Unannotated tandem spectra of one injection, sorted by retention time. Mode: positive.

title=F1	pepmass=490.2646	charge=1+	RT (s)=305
#M/Z|int
74.0360|10
92.1300|16
99.0300|100
101.9530|47
123.0880|45
132.9240|17
141.9661|17
180.1770|8
189.1770|38
201.2561|16
213.2730|18
236.2590|12
244.1280|8
245.9851|75
246.2850|43
260.0020|13
265.1631|23
269.2380|11
270.7410|8
290.1611|26
292.2300|10
312.9860|21
334.7440|12
344.8380|10
348.8711|37
349.4270|8
361.1830|9
366.9980|10
371.2210|19
390.2471|31
391.2330|19
407.2620|12
413.8130|8
418.8380|20
427.1750|9
446.1031|8

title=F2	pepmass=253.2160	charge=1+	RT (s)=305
#M/Z|int
54.9440|9
56.9831|60
58.9950|12
69.0700|12
71.0420|8
81.0381|14
83.1150|25
85.0290|20
93.0060|10
94.9880|23
96.9740|20
99.0560|95
105.0801|8
107.1061|11
109.0101|14
119.1271|9
121.1541|7
123.1220|31
137.0051|13
141.0110|79
149.0460|12
151.1401|26
156.9620|7
158.9900|10
165.0500|10
171.1090|7
179.1060|42
189.0091|7
192.9390|11
195.0480|8
197.0641|100
199.0221|9
210.9271|12
225.1270|8
229.0100|22
235.0251|22

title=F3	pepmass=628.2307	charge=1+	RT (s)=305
#M/Z|int
149.0600|53
167.0570|14
220.9830|56
222.1571|13
223.1320|58
224.0310|58
224.9870|100
226.1351|26
227.0690|90
229.0361|51
239.1630|83
240.0100|35
241.0340|67
242.0920|15
242.9320|15
244.9521|13
280.9690|13
283.0280|20
283.9030|13
295.1240|16
296.1530|19
297.0400|67
297.3630|52
299.0950|37
300.8020|23
301.1250|23
301.8520|21
322.0080|12
371.0450|29
371.7330|12
372.2810|13
373.0401|71
484.4170|17
506.4841|16
564.3840|12
613.6620|19

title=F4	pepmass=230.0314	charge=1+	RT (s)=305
#M/Z|int
54.9110|5
80.9751|3
86.1060|10
88.0930|8
88.9001|29
96.9361|5
98.0870|4
100.1090|29
101.0350|27
107.0250|8
108.0911|6
109.0910|7
115.0271|4
123.0351|4
124.1530|7
141.9771|4
145.9370|7
148.0350|21
151.0491|4
152.0361|5
152.9120|7
163.9401|4
171.8310|6
173.7911|10
174.1761|13
176.0320|8
184.1000|20
186.0800|38
191.9501|11
195.0161|4
200.0211|4
202.0000|100
204.0460|22
206.8710|3
212.0070|61
220.0891|17

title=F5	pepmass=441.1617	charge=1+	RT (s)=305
#M/Z|int
61.9460|4
81.0850|11
83.9990|7
85.0190|5
99.0480|12
99.9580|5
102.1271|66
103.1190|7
123.1021|49
124.1031|6
128.0910|4
143.0620|4
158.9800|7
184.2030|30
185.1181|7
202.1071|32
203.2090|7
216.0950|87
217.1180|24
234.1010|11
242.0440|4
245.1291|4
284.2300|19
285.0391|58
291.1900|11
291.7671|8
315.1410|4
334.6680|44
335.2120|100
342.1691|5
347.7230|4
348.0951|5
353.0280|6
385.2040|4
391.7310|9
392.2830|20

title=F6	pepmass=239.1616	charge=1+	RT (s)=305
#M/Z|int
54.9360|11
57.0160|21
64.9400|5
69.0250|9
72.9290|28
81.0220|14
83.0650|16
84.9361|9
89.0561|60
90.9720|100
92.9631|6
95.0251|13
105.0570|49
107.1420|7
109.0260|15
111.0640|6
112.1301|5
118.8870|4
123.1561|24
125.0960|6
132.9100|11
137.1360|4
148.9530|12
151.0890|4
162.9960|12
165.1010|8
169.1450|9
170.8080|4
172.0571|4
179.0651|5
183.1561|5
193.0320|11
197.2471|5
210.8381|5
220.9870|82
221.7880|8

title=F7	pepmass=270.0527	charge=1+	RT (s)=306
#M/Z|int
54.9861|38
55.9210|11
58.8971|3
69.9290|2
71.0410|7
80.9901|8
82.0291|3
82.9940|2
84.0051|3
85.0031|6
88.0861|4
89.0810|2
98.9710|100
99.9940|54
102.0120|3
114.1031|2
129.0361|5
146.9180|3
150.0800|2
150.9410|2
154.9310|3
158.0490|14
163.9411|55
164.9471|2
196.1770|3
196.8841|4
197.9770|6
208.1580|3
211.9350|2
217.1580|2
226.0601|4
227.9031|4

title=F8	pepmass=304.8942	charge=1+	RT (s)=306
#M/Z|int
81.0690|5
83.9690|3
85.0970|2
90.9351|7
102.1200|12
123.1610|11
143.0360|4
144.9380|6
164.0231|100
168.8360|2
202.1020|6
215.0941|3
246.0540|2

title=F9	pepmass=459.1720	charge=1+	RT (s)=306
#M/Z|int
72.9390|13
74.0290|9
81.1150|5
84.0100|5
102.0120|8
123.1040|30
145.0101|17
149.0330|56
149.9830|16
159.1281|11
167.0410|40
168.1550|13
168.9700|6
176.1310|9
189.1060|5
206.0860|5
216.0820|100
221.0330|45
222.1420|27
225.0240|50
225.9970|36
226.9590|14
239.0390|48
240.0571|42
246.1091|98
281.7291|6
282.1600|7
284.0870|6
294.8441|5
295.9791|10
299.0851|22
299.9810|51
319.0710|7
360.1360|33
369.9820|14
398.2341|5

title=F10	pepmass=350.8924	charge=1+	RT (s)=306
#M/Z|int
58.9690|9
80.9110|9
90.9340|50
95.0951|5
101.0491|41
123.0320|15
124.1320|11
127.1090|6
142.9510|12
144.9101|12
145.9320|5
146.9620|7
148.8360|7
164.0720|5
164.8990|5
184.1440|8
202.1341|15
203.2340|11
214.8951|12
216.0480|12
228.0000|100
232.8920|12
233.2100|6
243.0851|12
250.2120|9
250.7950|7
267.0480|7
274.9920|7
282.8850|23
295.0280|7
301.0970|7
304.7500|5
305.2400|8
322.9771|6
325.1060|7
332.9060|13

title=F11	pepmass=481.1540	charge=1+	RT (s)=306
#M/Z|int
151.0560|7
166.0360|6
223.0160|11
226.1760|6
227.1640|13
227.9541|7
228.8280|6
243.0271|7
245.9460|5
279.0961|5
291.0680|6
292.9290|6
299.7790|5
301.1220|14
301.9550|10
340.0280|5
344.6550|5
346.9391|6
355.0201|6
358.1450|6
363.0360|13
370.7260|8
374.7330|6
378.1711|9
400.1790|5
405.0851|6
412.7280|8
413.0370|10
419.0480|5
421.0150|7
433.0831|9
442.8550|6
451.8420|5
463.0560|8
463.9940|7
481.1560|100

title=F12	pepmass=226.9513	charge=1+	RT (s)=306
#M/Z|int
54.9261|100
55.9481|47
56.9360|8
59.9960|8
73.0330|15
73.8821|9
81.0491|3
83.0801|30
84.1000|50
84.9710|22
86.0601|5
86.9601|17
91.0280|14
91.9760|6
93.0750|3
95.1080|5
97.0580|5
99.0190|8
102.8790|3
104.8950|4
107.0990|4
107.9170|6
110.0430|9
113.0731|4
116.0200|3
123.0840|5
143.9190|3
144.9990|7
171.9610|5
174.9361|3
183.8520|4
184.8360|5
200.0790|26
205.0270|6
210.0431|14
217.8121|4

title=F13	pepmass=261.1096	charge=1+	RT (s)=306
#M/Z|int
56.9750|20
71.0701|21
81.0931|39
83.9880|11
85.0510|11
92.9240|9
95.0510|22
107.0260|16
130.9841|8
132.9690|19
135.0311|14
137.0920|13
140.9791|11
144.1551|16
147.0361|15
148.8180|18
154.9951|23
157.9610|8
159.0710|14
159.9600|12
161.1620|14
169.1081|9
171.1921|12
190.9040|12
202.9170|11
205.2040|13
214.8160|8
215.1440|20
215.8891|15
216.9000|11
218.9960|36
222.7721|18
233.1370|26
237.9441|24
243.0760|100
250.7511|13

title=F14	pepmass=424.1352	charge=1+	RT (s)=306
#M/Z|int
55.0040|3
57.0330|4
58.9761|2
73.9280|2
83.0010|4
93.0820|3
99.0301|100
101.1270|3
102.0530|8
116.9101|4
141.9061|5
175.0210|8
183.9500|3
203.1131|2
210.9051|2
213.0800|2
215.8050|3
258.0970|3
265.0351|6
267.2150|3
276.2640|2
282.2121|5
283.0171|18
287.7990|4
300.1350|3
300.8750|9
301.2250|4
302.2401|4
318.9501|3
322.9920|2
324.0461|3
327.8570|4
337.7761|3
352.1581|9
353.3520|2
406.0141|5

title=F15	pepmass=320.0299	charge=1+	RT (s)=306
#M/Z|int
71.0350|11
81.0410|31
98.9540|33
102.0740|45
114.8431|18
123.1020|29
124.1601|35
125.0820|20
135.1570|15
137.0861|11
143.0491|19
144.0721|13
144.9790|23
164.0270|55
179.0200|21
193.1600|23
197.2500|14
201.9110|28
211.8700|41
214.8411|20
221.9470|12
228.0090|10
229.7570|28
230.0850|43
243.8721|11
245.9831|28
256.7711|13
261.7891|18
263.9550|21
273.8290|12
281.8781|11
291.9920|100
294.2100|19
297.0380|20
302.1211|19
317.8510|46

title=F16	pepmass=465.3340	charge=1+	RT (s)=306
#M/Z|int
66.8860|8
95.0070|9
128.1400|10
133.0160|9
166.1091|59
181.0800|13
184.0851|22
191.1750|10
194.8760|10
201.2520|12
212.8941|10
224.2550|19
227.1111|20
241.8800|11
245.1181|31
256.7560|9
268.7550|29
278.9810|18
297.0660|8
300.7310|14
302.7490|16
325.9910|13
328.7920|27
331.0981|14
343.7280|10
359.0790|9
365.4140|13
385.2180|100
389.2780|21
391.0070|12
406.1510|11
409.1050|21
431.0400|11
433.9501|18
449.2740|12
457.9960|9

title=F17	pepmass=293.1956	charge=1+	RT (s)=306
#M/Z|int
56.9480|3
72.9440|25
81.0421|7
84.0430|3
91.0060|30
102.0660|7
123.0370|10
143.0980|6
145.0670|2
158.9771|4
202.1080|8
216.1070|6
225.0150|100
226.9960|20
228.9190|3

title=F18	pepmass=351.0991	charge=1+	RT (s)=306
#M/Z|int
56.9030|35
71.0420|22
81.0120|76
82.9900|29
84.9730|21
87.8930|13
90.8971|100
98.9990|97
99.9931|60
123.1520|44
142.0040|21
145.0200|14
148.9281|20
158.8540|31
167.1170|15
184.0330|25
186.9420|14
189.0250|15
193.0321|21
202.1300|14
215.9730|12
222.8730|19
226.8650|13
227.9961|21
229.1981|14
230.0300|63
280.9610|18
284.6950|12
285.1220|22
298.7740|17
299.0940|14
302.1761|12
302.9140|32
306.9460|17
333.0120|30
335.3940|54

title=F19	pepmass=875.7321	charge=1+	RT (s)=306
#M/Z|int
90.9910|24
112.8430|10
369.0750|17
449.2780|100
449.6541|54
450.0930|12
465.0901|7
491.5850|4
547.0020|6
552.0990|3
563.8870|10
615.9310|14
643.5120|8
705.8790|6
839.3920|6

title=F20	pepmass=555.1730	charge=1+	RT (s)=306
#M/Z|int
80.9411|45
140.1860|35
150.9880|45
158.9260|39
169.9151|38
185.0070|30
216.0781|42
223.0810|100
223.9850|32
225.8870|42
226.2270|44
228.2000|44
229.0380|35
238.9640|31
240.0140|39
241.1561|46
243.9420|74
280.7950|29
297.8570|74
298.2570|28
298.9950|35
301.0390|32
302.1081|27
340.8221|31
355.0070|32
356.2570|93
358.3340|51
360.9600|34
391.1371|39
413.9970|40
418.8720|31
423.1761|28
443.0171|27
492.2961|27
493.7010|36
520.3390|27

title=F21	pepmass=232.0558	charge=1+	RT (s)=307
#M/Z|int
54.8980|8
57.0030|6
81.9321|2
84.9780|3
86.0301|9
90.9680|7
99.1100|10
99.9510|6
111.0601|4
124.0071|5
147.9830|12
150.0680|14
165.9410|4
173.8580|9
176.1230|15
177.0810|6
183.9000|2
190.8411|2
194.0020|23
202.1780|8
204.0361|100
206.1060|28
209.0510|5
212.0201|3
222.0281|16
229.9760|10

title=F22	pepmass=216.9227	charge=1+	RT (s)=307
#M/Z|int
54.9501|25
59.0040|2
67.0040|2
69.0530|2
80.9950|6
83.0090|36
84.9690|4
87.0520|4
89.0501|10
91.0000|2
101.1080|23
111.1200|79
113.0420|3
127.0770|9
129.0181|13
154.9870|100
159.1201|3
173.0560|52
175.0291|2
199.0400|5

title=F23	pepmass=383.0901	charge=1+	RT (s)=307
#M/Z|int
80.9720|4
84.9761|3
115.1551|2
123.0670|2
126.0350|31
140.1670|2
157.9031|3
165.1690|3
184.9280|3
203.0821|6
209.0380|2
214.0161|4
216.1100|43
219.0351|4
234.0781|4
241.9380|100
246.7400|6
247.1310|3
259.2111|8
260.0400|16
261.0460|7
270.7601|5
272.9270|6
274.9060|3
286.9430|7
314.7131|3
315.1390|3
326.9190|12
327.2530|3
354.7470|5
365.0500|3

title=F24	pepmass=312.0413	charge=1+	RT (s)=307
#M/Z|int
59.0561|4
69.0260|6
72.9520|15
73.9700|4
86.0070|7
88.0750|7
89.0081|3
91.0280|19
92.0511|4
133.0690|3
142.0790|14
160.1890|3
164.0371|9
176.1340|7
183.0991|7
183.8831|3
202.0330|31
202.8690|3
204.0571|5
209.9420|4
212.0491|8
217.8130|3
221.0261|28
222.0310|60
224.9640|15
226.0230|30
227.9311|9
229.8640|12
238.9890|28
239.9520|100
250.0030|2
264.2780|3
270.9830|2
284.0990|3
291.8910|5
294.0661|5

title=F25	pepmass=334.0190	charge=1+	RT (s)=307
#M/Z|int
84.9230|7
98.9510|3
142.1540|2
150.9310|2
157.8530|2
164.0101|22
183.0770|3
184.0311|4
188.9810|4
192.8810|20
197.9920|3
210.9290|100
222.2531|2
225.8951|5
228.7900|11
234.1571|4
243.8911|5
265.7081|3
269.8770|3
288.1581|3
316.1950|2

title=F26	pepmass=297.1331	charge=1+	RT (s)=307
#M/Z|int
54.9160|24
56.9300|13
69.0081|10
71.0770|8
72.9990|23
74.0800|6
74.9740|6
81.1050|20
83.0840|11
85.0700|11
88.1080|3
91.0560|33
92.0550|4
92.8960|8
95.0910|3
96.9500|8
109.0300|5
137.0641|4
139.0350|2
161.0331|3
190.9901|2
209.1690|3
223.2620|4
225.0800|30
225.9350|24
227.0170|100
227.7561|4
229.0910|19
230.9251|3
232.7530|2
266.9190|4
268.8810|7
279.0800|2
280.8881|6
281.2250|4
282.9480|18

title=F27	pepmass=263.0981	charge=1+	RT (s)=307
#M/Z|int
56.9280|28
59.0321|17
64.9420|36
66.9630|19
69.0060|22
80.9620|100
90.9490|22
96.9470|19
98.9710|30
109.0950|35
113.1331|23
123.0571|99
133.1201|38
135.1550|27
137.1470|33
142.9981|17
149.0150|27
150.9580|23
156.8540|21
160.9490|31
161.9660|26
163.0410|28
175.0241|17
189.0130|19
191.0720|18
192.8970|17
202.1220|25
203.1000|50
203.8711|36
207.1370|40
217.2400|35
218.8601|17
219.2640|17
242.8380|32
244.8170|31
245.2090|29

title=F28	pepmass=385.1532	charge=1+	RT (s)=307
#M/Z|int
72.9380|14
75.0490|5
91.0570|26
102.0520|16
122.9621|6
149.0080|31
150.9570|5
161.9270|9
166.9650|26
169.1000|9
221.0670|19
221.8280|5
222.2180|8
223.0900|41
224.9890|71
226.0700|35
227.0500|100
227.9170|8
229.0380|13
239.0100|26
239.9780|8
240.9740|52
245.9151|29
264.2220|15
282.7910|7
287.1620|7
297.1570|19
298.0220|5
298.9010|18
300.7870|20
301.1650|30
306.9661|5
313.1270|6
318.9731|8
327.1341|5
359.2591|6

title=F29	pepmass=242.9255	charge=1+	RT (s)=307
#M/Z|int
43.9181|5
54.9541|6
56.9511|16
57.9100|4
61.9980|13
67.0080|7
81.0460|23
84.0900|10
85.0620|10
95.1191|5
98.9950|2
102.1271|100
113.0301|2
123.1480|35
128.0480|4
143.0641|9
145.0450|12
161.9860|3
169.0870|2
173.0300|2
184.0920|5
193.1461|16
202.1360|43
215.0820|2
220.0231|5

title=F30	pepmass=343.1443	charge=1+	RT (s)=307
#M/Z|int
70.8970|5
73.0360|9
81.0290|4
83.1010|6
85.0310|5
86.0811|5
89.0900|7
91.0060|18
92.0280|6
99.0861|8
102.0690|5
103.0780|4
104.9960|4
106.0061|5
113.0011|4
123.0840|15
133.0090|4
144.0490|5
147.0940|4
163.0661|10
163.9621|10
174.9461|6
202.0310|42
202.9910|100
212.0020|4
220.0600|49
220.9700|45
222.0521|11
226.2470|4
227.2180|3
245.0830|4
286.1660|7
293.2870|5
325.9580|11
326.9871|42
327.8880|3

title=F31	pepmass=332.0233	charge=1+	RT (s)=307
#M/Z|int
70.9270|3
87.9330|4
95.0750|4
99.0950|22
100.0340|4
101.1091|3
105.0040|4
107.9970|8
113.0050|10
117.0830|4
144.8950|3
149.1040|56
158.9530|6
163.0251|4
163.8771|9
190.9211|40
208.9371|100
214.1401|4
216.0681|5
218.8740|4
222.0231|4
222.8651|14
225.1851|7
226.0371|3
226.9651|13
229.1481|6
230.0151|15
243.1661|3
244.8090|3
271.8581|14
274.0030|4
276.7801|4
283.9071|4
285.7971|6
314.0070|6
315.2951|4

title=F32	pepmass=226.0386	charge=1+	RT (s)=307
#M/Z|int
54.9740|100
56.9510|4
69.0490|4
79.0450|13
80.9990|42
95.0810|3
98.9960|4
105.0650|38
147.0240|6
169.0740|2
196.9760|13
209.0260|3
214.9500|3

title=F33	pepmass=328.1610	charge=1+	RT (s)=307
#M/Z|int
56.9510|6
57.9990|5
73.0690|7
81.0850|3
82.9360|3
84.0860|7
85.1100|6
91.1040|8
99.0521|22
101.9410|3
123.1111|23
142.0800|4
143.0030|6
144.9601|8
153.0861|4
156.1830|2
158.8761|4
164.0110|8
168.0871|2
182.8741|4
202.0010|13
215.1120|3
216.0851|9
221.0790|58
225.0270|26
227.1660|3
228.0830|3
229.9620|3
233.9051|6
239.0611|100
241.8990|4
243.2240|3
275.1440|3
293.1930|3
310.1380|3
311.2310|3

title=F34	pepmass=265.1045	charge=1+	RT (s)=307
#M/Z|int
43.9380|13
57.9940|10
59.0010|13
61.9971|20
68.9611|11
73.0490|16
80.9760|50
83.0180|11
84.1000|36
84.9860|25
92.9810|11
95.0331|16
99.0510|39
100.1380|15
102.1190|100
107.0801|11
116.8800|11
123.0840|73
133.0160|10
135.0990|10
143.0980|9
144.9840|83
148.9531|10
158.9960|39
162.9660|14
177.1430|21
184.1560|12
193.2500|13
202.0810|32
203.8861|10
204.9820|17
214.9820|15
219.1101|9
222.9871|21
224.0560|30
246.0550|22

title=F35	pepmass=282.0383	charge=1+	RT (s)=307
#M/Z|int
56.9830|45
58.9071|24
71.0520|29
72.9870|38
85.9160|23
87.0420|17
87.9011|20
89.0651|12
90.9930|13
123.1180|12
123.9950|19
135.0590|11
136.0901|12
140.9811|16
142.0551|65
150.1130|25
152.0491|20
173.9941|11
176.0211|10
197.0140|40
208.2201|16
212.9610|12
213.8871|10
214.9430|16
224.1070|10
225.1421|14
225.9830|21
240.0901|34
243.9390|18
263.7590|25
264.2490|41
264.8651|22
265.7670|38
267.9450|100
268.2660|13
279.9691|40

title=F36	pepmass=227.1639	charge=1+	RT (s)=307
#M/Z|int
54.9451|100
56.9110|2
73.0001|20
83.0100|42
84.9950|16
85.9730|3
90.9250|24

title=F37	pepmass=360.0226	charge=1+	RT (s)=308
#M/Z|int
57.0250|5
69.0200|4
88.0751|5
91.0211|4
95.9960|3
99.1030|100
100.0410|39
101.0720|26
102.1170|48
105.0740|13
115.0030|9
123.1641|13
142.1300|24
146.0550|4
152.1280|3
162.9390|29
163.9991|65
176.1020|10
176.8800|4
184.1980|4
211.0640|3
216.0720|12
219.0820|15
220.1321|4
226.9330|4
236.8520|6
237.1881|7
240.9440|4
258.1060|5
260.0680|12
268.8701|3
270.1210|4
270.9920|9
271.3020|21
287.9690|4
318.0390|6

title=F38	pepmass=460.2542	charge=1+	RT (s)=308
#M/Z|int
102.1031|20
123.0200|18
132.9760|10
148.8740|100
149.9710|35
151.0390|29
167.0760|59
168.1511|31
168.7960|22
169.1380|20
216.0911|42
217.1541|23
221.1320|35
222.9761|35
224.8270|44
225.1910|27
225.9011|26
226.2060|24
227.1070|63
238.7911|36
239.1560|24
240.9201|54
246.1071|38
247.1610|29
270.7970|11
281.9560|12
283.0291|10
296.9171|18
299.1170|21
300.0660|41
301.0621|66
319.9270|26
337.9160|50
357.1520|14
360.2131|19
371.0870|15

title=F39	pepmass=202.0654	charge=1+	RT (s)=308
#M/Z|int
57.0011|6
58.9291|6
61.9511|31
62.9330|7
67.0030|6
69.0641|7
80.9860|9
82.9341|8
84.0090|12
85.0810|23
93.0150|9
95.1010|10
99.9921|11
102.1060|57
105.0000|10
114.1110|6
115.9820|7
117.0361|6
119.0970|10
121.0560|13
128.9890|8
130.9530|7
133.0010|30
135.0910|6
143.0590|22
144.8821|22
145.9461|41
147.0390|15
149.0210|10
157.0620|10
159.1100|6
161.0580|100
166.8550|6
175.1490|17
184.9230|13
185.2400|10

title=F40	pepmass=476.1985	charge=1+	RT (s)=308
#M/Z|int
102.0990|24
148.9490|45
150.0680|20
151.1001|15
166.9610|36
167.8300|15
169.0900|25
216.0951|17
220.9970|33
221.9550|32
223.0300|27
223.9700|18
224.9770|27
226.0440|37
227.0260|88
228.0850|36
240.1301|76
241.1690|35
241.8110|15
242.1361|21
284.2300|21
296.1740|34
296.8680|20
297.9410|20
300.0450|58
301.1050|41
302.0510|32
355.9581|27
357.9740|18
370.0880|31
370.9171|26
372.0570|100
375.6560|15
409.3791|16
411.8130|53
433.1141|20

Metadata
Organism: Homo sapiens
Mass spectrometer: Orbitrap Eclipse
Material: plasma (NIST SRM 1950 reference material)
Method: MS/MS in quadrupole linear ion trap
Title: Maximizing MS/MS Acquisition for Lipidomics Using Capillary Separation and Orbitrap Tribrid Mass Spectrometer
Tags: lipidomics, nanoLC, tribrid instrument
